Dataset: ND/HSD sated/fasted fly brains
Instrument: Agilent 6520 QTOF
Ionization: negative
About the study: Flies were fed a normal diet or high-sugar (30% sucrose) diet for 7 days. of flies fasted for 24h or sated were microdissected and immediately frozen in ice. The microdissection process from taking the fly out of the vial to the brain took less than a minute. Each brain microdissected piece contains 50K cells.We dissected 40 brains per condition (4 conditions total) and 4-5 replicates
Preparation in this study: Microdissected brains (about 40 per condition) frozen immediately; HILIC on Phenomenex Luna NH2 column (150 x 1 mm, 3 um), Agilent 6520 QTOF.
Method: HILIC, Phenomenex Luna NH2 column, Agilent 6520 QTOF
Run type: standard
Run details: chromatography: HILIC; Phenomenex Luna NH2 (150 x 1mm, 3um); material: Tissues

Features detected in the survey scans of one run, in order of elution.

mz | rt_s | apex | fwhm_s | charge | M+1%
208.069 | 1245 | 9.3e2 | 81 | - | -
390.871 | 1245 | 6.3e2 | 10 | - | -
306.077 | 1245 | 5.8e2 | 27 | - | -
457.834 | 1246 | 1.0e3 | 32 | - | -
287.911 | 1247 | 5.8e2 | 22 | - | -
311.903 | 1249 | 1.2e3 | 50 | - | -
416.869 | 1249 | 7.6e2 | 19 | - | -
380.901 | 1250 | 1.0e3 | 31 | 1 | 34
254.961 | 1250 | 8.1e2 | 9 | - | -
577.819 | 1250 | 7.1e2 | 54 | - | -
379.906 | 1250 | 5.5e2 | 7 | - | -
432.827 | 1251 | 8.0e2 | 15 | - | -
537.809 | 1253 | 7.8e2 | 20 | - | -
428.840 | 1253 | 5.5e2 | 15 | - | -
176.982 | 1254 | 8.4e2 | 28 | - | -
233.044 | 1254 | 7.6e2 | 10 | - | -
366.896 | 1254 | 6.2e2 | 14 | - | -
311.899 | 1255 | 9.0e2 | 8 | - | -
115.076 | 1255 | 5.9e2 | 35 | - | -
212.911 | 1256 | 9.3e2 | 15 | - | -
134.973 | 1257 | 1.2e3 | 84 | - | -
137.023 | 1257 | 8.9e2 | 23 | - | -
254.955 | 1257 | 8.6e2 | 18 | - | -
171.135 | 1258 | 6.3e2 | 11 | - | -
354.855 | 1259 | 1.1e3 | 93 | - | -
372.864 | 1259 | 1.1e3 | 104 | - | -
517.847 | 1259 | 9.3e2 | 33 | - | -
152.932 | 1259 | 8.8e2 | 30 | - | -
155.060 | 1259 | 8.2e2 | 69 | - | -
276.927 | 1259 | 5.4e2 | 13 | - | -
138.940 | 1260 | 1.2e3 | 25 | - | -
399.862 | 1260 | 6.6e2 | 18 | - | -
248.974 | 1261 | 1.2e3 | 21 | - | -
291.089 | 1261 | 6.4e2 | 18 | - | -
416.864 | 1261 | 5.5e2 | 6 | - | -
196.905 | 1262 | 1.4e3 | 42 | - | -
260.923 | 1262 | 8.0e2 | 9 | - | -
252.923 | 1262 | 7.8e2 | 24 | - | -
253.020 | 1262 | 6.1e2 | 29 | - | -
708.772 | 1262 | 6.0e2 | 11 | - | -
78.044 | 1263 | 5.4e2 | 20 | - | -
176.930 | 1264 | 1.1e3 | 28 | - | -
358.880 | 1264 | 9.4e2 | 82 | - | -
553.819 | 1264 | 7.1e2 | 30 | - | -
596.802 | 1264 | 6.1e2 | 17 | - | -
167.027 | 1265 | 1.2e3 | 17 | - | -
186.985 | 1265 | 8.3e2 | 11 | - | -
432.833 | 1265 | 8.0e2 | 30 | - | -
254.960 | 1265 | 6.5e2 | 10 | - | -
285.047 | 1265 | 5.3e2 | 21 | - | -
254.905 | 1266 | 1.1e3 | 37 | - | -
176.044 | 1266 | 9.9e2 | 42 | - | -
198.953 | 1266 | 7.2e2 | 7 | - | -
416.265 | 1266 | 5.4e2 | 22 | - | -
457.830 | 1267 | 1.1e3 | 23 | - | -
490.801 | 1267 | 1.0e3 | 37 | - | -
441.872 | 1267 | 7.4e2 | 54 | - | -
550.769 | 1268 | 8.2e2 | 36 | - | -
520.847 | 1268 | 7.1e2 | 28 | - | -
537.808 | 1269 | 6.1e2 | 25 | - | -
199.169 | 1269 | 5.5e2 | 9 | - | -
458.830 | 1270 | 1.1e3 | 65 | - | -
364.891 | 1271 | 1.3e3 | 41 | - | -
287.913 | 1272 | 6.8e2 | 18 | - | -
416.273 | 1272 | 6.5e2 | 8 | - | -
435.086 | 1272 | 6.2e2 | 21 | - | -
122.972 | 1272 | 6.0e2 | 12 | - | -
330.907 | 1273 | 8.3e2 | 7 | - | -
413.874 | 1273 | 8.0e2 | 10 | - | -
198.957 | 1273 | 7.1e2 | 12 | - | -
366.887 | 1274 | 6.4e2 | 16 | - | -
638.782 | 1275 | 8.9e2 | 50 | 1 | 58
94.981 | 1275 | 7.5e2 | 56 | - | -
212.915 | 1276 | 8.3e2 | 32 | - | -
137.028 | 1277 | 8.1e2 | 20 | - | -
595.791 | 1278 | 5.3e2 | 10 | - | -
176.932 | 1279 | 1.1e3 | 17 | - | -
380.905 | 1279 | 1.1e3 | 30 | - | -
353.856 | 1279 | 1.0e3 | 35 | - | -
248.977 | 1279 | 8.5e2 | 15 | - | -
416.960 | 1279 | 7.4e2 | 21 | - | -
339.895 | 1279 | 6.8e2 | 16 | - | -
287.912 | 1280 | 7.6e2 | 15 | - | -
399.865 | 1280 | 7.1e2 | 14 | - | -
533.811 | 1281 | 1.3e3 | 72 | - | -
312.976 | 1281 | 9.3e2 | 9 | - | -
399.859 | 1281 | 5.8e2 | 10 | - | -
430.838 | 1282 | 1.4e3 | 14 | - | -
270.931 | 1282 | 7.5e2 | 7 | - | -
177.036 | 1282 | 5.8e2 | 15 | - | -
138.937 | 1283 | 1.1e3 | 10 | - | -
312.972 | 1283 | 8.7e2 | 8 | - | -
314.890 | 1283 | 8.2e2 | 7 | - | -
415.873 | 1284 | 1.2e3 | 79 | - | -
260.917 | 1284 | 8.3e2 | 11 | - | -
516.800 | 1284 | 7.8e2 | 17 | - | -
283.267 | 1284 | 5.8e2 | 15 | - | -
174.062 | 1284 | 5.5e2 | 8 | - | -
254.958 | 1285 | 7.4e2 | 16 | - | -
364.979 | 1285 | 5.9e2 | 4 | - | -
